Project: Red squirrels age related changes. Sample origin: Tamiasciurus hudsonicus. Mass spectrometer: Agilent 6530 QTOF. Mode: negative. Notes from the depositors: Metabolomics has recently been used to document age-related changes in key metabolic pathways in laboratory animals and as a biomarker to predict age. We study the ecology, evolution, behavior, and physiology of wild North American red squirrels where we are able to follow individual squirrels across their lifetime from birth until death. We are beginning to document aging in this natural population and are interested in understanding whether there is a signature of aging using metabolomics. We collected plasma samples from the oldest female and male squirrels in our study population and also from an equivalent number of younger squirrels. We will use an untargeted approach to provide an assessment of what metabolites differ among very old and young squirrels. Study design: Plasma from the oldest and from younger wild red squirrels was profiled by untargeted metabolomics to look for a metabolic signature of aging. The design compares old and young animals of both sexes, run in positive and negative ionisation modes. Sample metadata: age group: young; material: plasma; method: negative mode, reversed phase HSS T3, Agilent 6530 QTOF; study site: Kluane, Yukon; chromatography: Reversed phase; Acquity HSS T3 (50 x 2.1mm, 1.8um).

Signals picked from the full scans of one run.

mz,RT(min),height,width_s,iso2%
235.925,0.28,1.4e3,19,-
207.930,0.40,1.7e3,9,-
195.811,0.50,2.6e3,3,-
197.808,0.50,2.6e3,3,-
199.803,0.50,1.3e3,2,-
164.836,0.50,3.7e3,3,-
164.929,0.50,1.6e3,23,-
272.959,0.51,6.0e3,3,-
262.930,0.51,3.0e3,2,60
288.935,0.51,2.3e3,2,-
273.959,0.51,1.8e3,3,-
274.958,0.51,1.7e3,2,-
340.944,0.51,1.5e3,3,-
170.833,0.51,1.2e3,2,-
304.911,0.51,1.2e3,3,-
216.937,0.52,3.7e3,3,-
114.989,0.52,3.6e3,6,-
242.943,0.52,2.3e3,3,-
145.098,0.52,2.2e3,2,-
498.917,0.53,7.4e3,2,-
102.957,0.53,6.0e3,2,-
378.918,0.53,3.4e3,2,-
352.912,0.53,2.2e3,2,-
310.930,0.53,2.1e3,3,-
170.943,0.53,1.5e3,2,-
566.903,0.54,7.8e3,2,21
634.891,0.54,6.5e3,2,-
702.880,0.54,4.0e3,3,-
553.023,0.54,3.9e3,3,-
770.866,0.54,3.4e3,3,-
485.035,0.54,3.4e3,3,-
417.048,0.54,3.3e3,3,-
349.060,0.54,2.8e3,3,-
582.880,0.54,2.8e3,2,-
514.892,0.54,2.6e3,3,-
606.994,0.54,2.5e3,2,-
562.899,0.54,2.4e3,3,-
630.886,0.54,2.4e3,2,-
281.074,0.54,2.4e3,3,-
446.904,0.54,2.3e3,3,-
650.868,0.54,2.2e3,3,-
539.006,0.54,1.7e3,3,-
786.841,0.54,1.7e3,3,-
199.069,0.54,1.7e3,4,-
426.922,0.54,1.6e3,3,-
974.832,0.54,1.4e3,2,-
335.045,0.54,1.3e3,3,-
688.999,0.55,4.4e3,2,-
621.010,0.55,3.9e3,2,-
756.986,0.55,3.3e3,2,-
951.834,0.55,3.2e3,2,-
824.971,0.55,2.9e3,2,-
849.851,0.55,2.6e3,2,-
815.857,0.55,2.6e3,2,-
985.826,0.55,2.3e3,2,-
674.981,0.55,2.2e3,2,-
781.864,0.55,2.1e3,2,-
742.968,0.55,1.9e3,2,-
747.867,0.55,1.8e3,2,-
891.833,0.55,1.7e3,2,-
823.845,0.55,1.7e3,2,-
925.828,0.55,1.6e3,2,-
403.032,0.55,1.6e3,3,-
810.950,0.55,1.5e3,2,-
789.853,0.55,1.4e3,2,-
949.834,0.55,1.4e3,2,-
813.855,0.55,1.4e3,2,-
755.859,0.55,1.3e3,2,-
881.845,0.55,1.2e3,2,-
745.867,0.55,1.2e3,2,-
861.350,0.55,7.9e3,2,-
400.909,0.55,7.8e3,3,-
827.357,0.55,7.8e3,2,-
895.343,0.55,7.6e3,2,-
732.862,0.55,6.9e3,2,-
332.922,0.55,6.1e3,3,-
997.325,0.55,5.9e3,2,-
963.331,0.55,5.8e3,2,-
691.381,0.55,3.4e3,2,-
869.336,0.55,3.2e3,2,-
835.342,0.55,3.0e3,2,-
971.835,0.55,2.8e3,2,-
264.934,0.56,3.5e3,2,-
128.959,0.56,1.7e3,3,-
538.888,0.56,1.6e3,3,-
480.794,0.58,7.7e3,2,-
542.749,0.58,5.7e3,2,-
358.843,0.58,5.5e3,2,-
172.940,0.58,4.6e3,2,-
416.802,0.58,4.6e3,2,-
162.912,0.59,6.2e3,2,-
530.720,0.59,6.0e3,2,-
348.814,0.59,5.8e3,2,-
470.764,0.59,5.7e3,2,-
474.759,0.59,5.2e3,2,-
340.782,0.60,2.7e3,3,-
158.040,0.66,4.5e3,3,-
341.910,0.66,3.3e3,2,-
283.952,0.66,3.1e3,3,-
252.946,0.66,2.7e3,5,-
